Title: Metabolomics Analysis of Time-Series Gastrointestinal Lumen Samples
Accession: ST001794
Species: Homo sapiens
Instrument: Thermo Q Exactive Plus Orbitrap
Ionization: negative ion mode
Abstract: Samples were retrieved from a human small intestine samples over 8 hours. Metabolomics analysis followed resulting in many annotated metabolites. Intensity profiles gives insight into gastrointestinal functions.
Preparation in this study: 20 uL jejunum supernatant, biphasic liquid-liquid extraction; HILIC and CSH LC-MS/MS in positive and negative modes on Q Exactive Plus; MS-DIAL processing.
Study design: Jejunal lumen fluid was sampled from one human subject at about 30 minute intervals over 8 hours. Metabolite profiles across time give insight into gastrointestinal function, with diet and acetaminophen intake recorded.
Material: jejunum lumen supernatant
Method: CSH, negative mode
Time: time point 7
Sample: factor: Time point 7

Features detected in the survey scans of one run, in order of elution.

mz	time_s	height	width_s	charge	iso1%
447.2165	338	1.4e5	3	-	-
359.1521	338	1.0e5	5	-	-
212.0515	339	2.3e5	8	-	-
212.1004	339	1.8e5	7	-	-
118.0282	339	1.7e5	7	-	-
616.5061	339	1.3e5	3	-	-
440.9476	339	1.2e5	2	-	-
924.6428	340	1.5e5	3	-	-
617.5107	340	1.1e5	2	-	-
582.5088	340	2.7e5	4	1	47
844.6062	340	2.1e5	4	-	-
536.5034	340	1.9e5	3	1	30
599.4989	341	5.8e5	4	1	38
212.9267	341	2.9e5	4	-	-
211.2259	341	2.8e5	7	-	-
232.9781	341	1.9e5	26	-	-
175.9517	341	1.2e5	4	-	-
292.9450	341	1.2e5	4	-	-
215.0669	341	7.6e4	8	-	-
575.4799	341	3.3e5	4	1	31
777.5633	341	1.5e5	3	-	-
381.0082	341	9.2e4	5	-	-
218.9624	341	8.9e4	3	-	-
213.0226	342	1.4e5	1	-	-
156.9795	343	9.6e4	14	-	-
212.0993	343	2.0e5	4	-	-
137.0259	343	1.1e5	6	-	-
370.8673	344	1.2e5	8	-	-
409.2433	344	1.0e5	2	-	-
845.6092	345	1.3e5	2	-	-
212.0959	345	2.8e5	23	-	-
276.9906	345	1.4e5	6	-	-
284.9895	345	9.7e4	24	-	-
286.9109	346	4.2e5	26	-	-
212.0484	347	1.4e5	3	-	-
230.0479	347	1.4e5	3	-	-
344.9293	347	1.1e5	4	-	-
336.9633	349	1.2e5	3	-	-
276.9419	349	9.8e4	9	-	-
626.3354	349	1.6e5	3	-	-
121.0279	349	1.3e5	4	-	-
334.1056	349	1.0e5	21	-	-
213.0889	350	1.8e5	8	-	-
486.8984	350	9.9e4	4	-	-
143.0196	350	1.2e5	2	-	-
215.0803	350	6.8e4	6	-	-
212.9267	351	3.9e5	1	-	-
139.0055	351	3.6e5	5	-	-
211.2258	351	3.5e5	2	-	-
374.8934	351	1.2e5	6	-	-
146.9643	352	1.0e5	4	-	-
906.6329	353	5.5e5	4	-	-
297.9965	353	1.5e5	2	-	-
908.6376	353	1.1e5	4	-	-
366.9924	353	1.1e5	7	-	-
292.8905	353	2.2e5	9	-	-
907.6364	353	2.5e5	5	-	-
156.9795	354	1.1e5	3	-	-
573.4946	354	9.1e4	3	-	-
598.5156	354	7.0e4	2	-	-
598.5406	354	1.0e5	4	-	-
574.4956	355	3.2e5	4	1	45
139.0054	355	2.3e5	2	-	-
571.4961	355	2.5e5	4	1	41
595.5405	355	1.3e5	2	-	-
264.0156	355	8.8e4	2	-	-
469.2643	355	2.0e5	9	-	-
439.2819	355	1.6e5	2	-	-
426.9319	355	1.3e5	4	-	-
508.3483	355	1.1e5	4	-	-
116.9709	356	1.6e5	7	-	-
213.1326	356	1.5e5	5	-	-
330.9989	356	1.1e5	28	-	-
240.9445	356	1.1e5	7	-	-
211.2229	358	1.3e5	2	-	-
236.9703	358	1.1e5	9	-	-
226.0535	358	9.5e4	9	-	-
115.9191	359	1.4e5	4	-	-
508.3474	359	1.3e5	2	-	-
215.0807	359	1.2e5	4	-	-
486.8986	359	6.7e4	15	-	-
414.8857	359	1.6e5	4	-	-
269.0876	359	7.4e4	12	-	-
212.1027	360	2.2e5	2	-	-
436.3779	360	1.3e5	2	-	-
212.0959	360	2.5e5	6	-	-
143.1062	360	2.5e5	37	-	-
634.5509	360	1.6e5	2	-	-
624.5190	360	1.4e5	5	-	-
215.0810	360	1.3e5	4	-	-
322.8932	360	1.1e5	4	-	-
212.0212	361	5.2e5	3	-	-
213.1326	361	1.6e5	3	-	-
605.4776	361	6.7e4	2	-	-
449.3109	361	3.9e5	7	-	-
135.0339	361	2.5e5	6	-	-
507.3725	361	2.1e5	5	1	23
420.3219	361	1.1e5	5	-	-
391.2722	361	8.3e4	78	-	-
214.1267	361	7.1e4	40	-	-
146.6271	361	6.9e4	4	-	-
593.5247	361	2.7e5	4	1	48
710.5017	361	2.4e5	5	-	-
465.4662	361	2.4e5	8	1	30
615.5213	361	2.3e5	5	-	-
152.6349	361	1.7e5	4	-	-
146.6239	361	1.5e5	4	-	-
152.6386	361	1.1e5	4	-	-
393.2829	362	2.5e5	4	-	-
212.0991	362	1.8e5	2	-	-
379.2671	362	1.5e5	3	-	-
382.9140	362	1.2e5	4	-	-
316.1029	362	1.9e5	5	-	-
325.1831	362	1.8e5	3	-	-
256.2352	362	2.0e5	12	-	-
118.0282	362	1.7e5	11	-	-
418.9116	362	1.3e5	5	-	-
434.3369	362	1.1e5	6	-	-
383.1736	363	7.3e4	7	-	-
276.9420	363	6.9e4	9	-	-
464.3289	363	4.3e5	6	-	-
419.3184	363	2.9e5	7	-	-
298.1290	363	2.6e5	4	-	-
344.1344	363	2.3e5	6	-	-
276.9907	363	1.9e5	3	-	-
450.3133	363	1.6e5	3	-	-
482.3316	363	1.5e5	1	-	-
242.9845	363	1.0e5	5	-	-
139.0055	363	4.3e5	5	-	-
281.2478	363	1.5e5	3	-	-
577.4128	363	1.5e5	4	-	-
284.2667	363	1.4e5	6	-	-
336.9087	363	1.4e5	2	-	-
711.5052	363	1.2e5	5	-	-
464.4095	363	7.3e4	3	-	-
135.0342	364	3.0e5	13	-	-
227.2006	364	1.4e5	4	-	-
300.9112	364	9.7e4	7	-	-
212.9262	365	3.3e5	5	-	-
213.0888	365	1.9e5	5	-	-
142.0395	365	9.5e4	2	-	-
322.8928	366	9.8e4	5	-	-
213.0221	366	1.5e5	5	-	-
212.0443	366	1.4e5	4	-	-
215.0812	366	1.1e5	4	-	-
501.4298	367	1.6e5	4	1	34
233.1540	367	6.8e4	5	-	-
118.9679	367	9.8e4	6	-	-
211.2264	368	2.8e5	3	-	-
254.9600	368	2.0e5	10	-	-
156.9419	369	1.7e5	8	-	-
116.0238	369	1.0e5	2	-	-
135.0341	370	2.4e5	4	-	-
213.1329	370	1.6e5	8	-	-
240.9446	370	9.8e4	8	-	-
366.9923	370	9.0e4	14	-	-
146.9644	370	1.2e5	5	-	-
276.9420	370	9.3e4	3	-	-
330.9988	371	1.1e5	4	-	-
215.0805	371	1.1e5	4	-	-
139.0054	372	2.4e5	2	-	-
374.8936	373	1.0e5	5	-	-
143.0196	373	1.1e5	1	-	-
209.0033	373	1.8e5	9	-	-
218.9624	373	8.8e4	5	-	-
814.6398	374	5.2e5	6	1	58
501.4296	374	1.5e5	2	-	-
846.6215	374	1.3e5	2	-	-
291.0430	374	9.6e4	4	-	-
852.6161	374	2.3e5	8	-	-
310.9011	374	1.8e5	11	-	-
284.2667	374	1.6e5	3	-	-
226.0897	374	1.2e5	8	-	-
215.0808	374	9.1e4	3	-	-
292.9449	375	1.0e5	5	-	-
159.9774	375	8.7e4	4	-	-
143.1062	375	3.0e5	20	-	-
135.0343	376	2.4e5	7	-	-
850.6162	376	6.4e5	7	1	57
139.0055	376	5.2e5	8	-	-
874.6605	376	3.9e5	7	1	65
325.1832	376	2.4e5	8	-	-
483.3262	376	2.1e5	6	-	-
439.2822	376	2.0e5	7	-	-
853.6181	376	1.4e5	3	-	-
213.0222	376	1.4e5	2	-	-
334.1055	376	1.2e5	6	-	-
409.2434	376	1.1e5	6	-	-
232.9781	377	1.8e5	7	-	-
482.3316	377	1.7e5	5	-	-
344.1344	377	1.6e5	5	-	-
508.3480	377	1.5e5	3	-	-
316.1032	377	1.2e5	2	-	-
208.9335	377	5.9e5	45	-	-
286.9109	377	3.6e5	45	-	-
212.0516	377	2.5e5	26	-	-
449.3110	377	2.3e5	8	1	25
800.5407	378	4.8e5	5	1	68
368.2459	378	4.7e5	7	-	-
445.2200	378	2.8e5	18	1	38
